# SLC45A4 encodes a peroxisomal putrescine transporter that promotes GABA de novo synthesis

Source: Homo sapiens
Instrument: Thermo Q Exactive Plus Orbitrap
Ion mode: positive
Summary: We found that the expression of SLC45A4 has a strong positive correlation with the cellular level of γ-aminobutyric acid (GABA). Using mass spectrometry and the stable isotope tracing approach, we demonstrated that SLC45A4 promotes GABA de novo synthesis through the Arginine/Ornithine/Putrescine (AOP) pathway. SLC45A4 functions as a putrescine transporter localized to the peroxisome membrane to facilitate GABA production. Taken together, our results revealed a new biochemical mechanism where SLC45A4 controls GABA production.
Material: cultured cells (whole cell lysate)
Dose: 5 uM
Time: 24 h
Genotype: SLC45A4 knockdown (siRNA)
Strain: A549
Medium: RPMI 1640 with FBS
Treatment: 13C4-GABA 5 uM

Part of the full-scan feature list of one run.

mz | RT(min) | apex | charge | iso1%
706.588 | 2.12 | 4.8e5 | 1 | 22
754.535 | 2.12 | 4.6e5 | - | -
794.603 | 2.12 | 3.7e5 | - | -
212.149 | 2.12 | 2.8e5 | - | -
199.039 | 2.13 | 3.7e5 | - | -
244.190 | 2.15 | 3.5e5 | 1 | 17
79.022 | 2.16 | 2.7e7 | 1 | 2
166.667 | 2.20 | 4.7e5 | 2 | 22
180.978 | 2.22 | 9.4e5 | - | -
222.005 | 2.24 | 1.7e6 | - | -
146.165 | 2.24 | 8.9e5 | - | -
262.981 | 2.25 | 6.8e5 | - | -
98.976 | 2.30 | 3.5e5 | - | -
188.128 | 2.30 | 2.9e5 | 1 | 11
241.049 | 2.45 | 1.1e6 | - | -
338.967 | 2.46 | 2.8e5 | - | -
200.023 | 2.57 | 1.8e6 | - | -
136.062 | 2.70 | 1.0e6 | 1 | 6
158.012 | 2.88 | 7.6e5 | - | -
184.003 | 2.98 | 3.4e5 | - | -
166.051 | 3.05 | 3.1e5 | - | -
297.990 | 3.06 | 4.0e5 | - | -
156.984 | 3.15 | 7.9e5 | - | -
198.010 | 3.16 | 6.1e5 | 1 | 7
246.169 | 3.22 | 3.3e5 | - | -
713.065 | 3.30 | 1.1e6 | 1 | 10
709.071 | 3.30 | 4.5e5 | 1 | 10
711.068 | 3.30 | 9.5e5 | 1 | 12
717.059 | 3.30 | 4.8e5 | 1 | 7
150.112 | 3.32 | 7.3e6 | 1 | 7
141.034 | 3.77 | 5.7e6 | 1 | 6
273.076 | 3.77 | 4.8e6 | 1 | 11
295.058 | 3.77 | 7.6e5 | 1 | 11
318.133 | 3.77 | 7.0e5 | 1 | 14
331.129 | 3.77 | 3.3e5 | - | -
166.086 | 3.91 | 1.2e6 | 1 | 11
232.154 | 3.93 | 3.3e5 | 1 | 14
185.021 | 3.97 | 2.8e5 | - | -
166.052 | 3.99 | 3.4e5 | - | -
200.996 | 4.00 | 5.4e5 | - | -
